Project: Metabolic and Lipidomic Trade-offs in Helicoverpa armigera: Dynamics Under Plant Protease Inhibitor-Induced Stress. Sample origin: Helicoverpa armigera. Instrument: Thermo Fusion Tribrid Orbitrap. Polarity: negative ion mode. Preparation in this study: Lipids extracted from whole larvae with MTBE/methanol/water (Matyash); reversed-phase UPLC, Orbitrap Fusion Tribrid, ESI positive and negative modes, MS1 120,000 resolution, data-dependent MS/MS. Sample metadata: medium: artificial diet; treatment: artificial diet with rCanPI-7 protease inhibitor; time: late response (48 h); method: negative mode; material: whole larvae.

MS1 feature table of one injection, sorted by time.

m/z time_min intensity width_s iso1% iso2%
734.9107 17.51 1.1e4 109 - -
573.8567 17.51 1.1e4 74 - -
724.3404 17.51 1.0e4 18 - -
783.8353 17.54 6.7e4 92 - -
777.8196 17.54 3.7e4 49 76 -
948.7871 17.54 2.5e4 50 39 -
1050.7694 17.54 2.4e4 32 - -
1046.7529 17.54 2.0e4 99 - -
666.9232 17.54 1.6e4 115 - -
1010.7620 17.54 1.5e4 88 - -
1113.7423 17.54 1.4e4 59 103 -
1180.7299 17.54 1.4e4 88 89 98
1029.2852 17.54 1.4e4 22 - -
927.3040 17.54 1.1e4 50 - -
1085.7626 17.54 1.1e4 27 - -
723.5373 17.54 1.0e4 79 - -
716.3469 17.54 1.0e4 40 - -
613.8632 17.57 3.1e4 27 - -
811.8133 17.57 2.9e4 83 - -
676.8365 17.57 2.9e4 81 - -
1016.7751 17.57 2.4e4 41 56 -
947.7886 17.57 2.3e4 41 - -
377.0866 17.57 2.2e4 122 - -
1015.7762 17.57 2.1e4 32 - -
581.8707 17.57 1.9e4 106 - -
1151.7516 17.57 1.7e4 31 112 -
1117.7575 17.57 1.7e4 31 - -
818.3283 17.57 1.3e4 47 111 -
847.8043 17.57 1.3e4 23 - -
445.0744 17.57 1.2e4 116 - -
920.3096 17.57 1.1e4 9 - -
1063.2778 17.57 1.1e4 20 - -
852.3211 17.57 1.1e4 25 - -
681.8512 17.60 4.4e4 67 - -
914.7936 17.60 2.5e4 65 46 -
982.7810 17.60 2.4e4 41 - -
1049.7697 17.60 2.2e4 27 - -
1185.7447 17.60 1.9e4 45 - -
681.3541 17.60 1.6e4 22 - -
953.3044 17.60 1.6e4 16 - -
530.9476 17.60 1.6e4 125 - -
825.3231 17.60 1.5e4 27 79 -
881.7992 17.60 1.4e4 16 - -
892.8028 17.60 1.3e4 14 131 -
626.3745 17.60 1.2e4 72 - -
664.8294 17.60 1.1e4 106 - -
886.3160 17.60 1.1e4 23 - -
1050.2723 17.60 1.0e4 13 - -
851.8226 17.63 6.1e4 65 - -
919.8098 17.63 4.8e4 70 - -
612.8647 17.63 4.3e4 77 - -
953.8019 17.63 3.1e4 31 - -
845.8072 17.63 2.8e4 77 - -
879.8009 17.63 2.5e4 58 - -
913.7950 17.63 2.4e4 41 - -
660.3686 17.63 2.0e4 40 - -
649.8582 17.63 1.5e4 118 - -
745.8231 17.63 1.5e4 79 - -
877.8420 17.63 1.5e4 56 - -
647.3601 17.63 1.3e4 43 - -
631.3895 17.63 1.2e4 41 - -
732.8176 17.63 1.2e4 38 - -
884.8156 17.66 5.4e4 34 74 -
1118.7571 17.66 1.9e4 25 61 -
783.3357 17.66 1.8e4 22 69 -
817.3296 17.66 1.7e4 36 - -
715.3480 17.66 1.4e4 92 - -
1096.7649 17.66 1.4e4 25 80 -
549.8920 17.66 1.3e4 27 - -
756.8270 17.66 1.1e4 14 133 -
748.8402 17.69 6.3e4 72 71 -
680.8525 17.69 6.1e4 68 - -
816.8281 17.69 5.9e4 42 75 -
987.7970 17.69 4.4e4 33 - -
1186.7431 17.69 2.4e4 31 56 -
694.3619 17.69 1.9e4 68 - -
1165.7555 17.69 1.8e4 31 - -
1084.7622 17.69 1.7e4 43 - -
749.3416 17.69 1.7e4 38 - -
1022.2906 17.69 1.7e4 14 72 -
1056.2851 17.69 1.5e4 13 - -
571.8711 17.69 1.4e4 40 - -
1051.7704 17.69 1.2e4 25 - -
961.7906 17.69 1.1e4 13 - -
885.3174 17.72 2.0e4 29 - -
728.3554 17.72 1.9e4 70 - -
1089.2803 17.72 1.6e4 20 - -
1130.7589 17.72 1.1e4 22 - -
566.9022 17.72 1.1e4 122 - -
1021.7886 17.75 3.6e4 24 34 -
707.8457 17.75 1.1e4 22 - -
611.8641 17.75 1.1e4 22 - -
409.0976 17.75 1.0e4 22 - -
987.2990 17.78 2.1e4 18 58 -
759.9586 17.78 1.5e4 11 - -
919.3110 17.78 1.5e4 29 - -
1123.2737 17.78 1.4e4 27 - -
1164.7524 17.78 1.4e4 25 - -
1090.7795 17.78 1.2e4 13 - -
342.1132 17.78 1.2e4 20 - -
588.8718 17.81 1.4e4 9 - -
886.8160 17.81 1.1e4 45 - -
1172.1079 17.84 1.5e4 11 - -
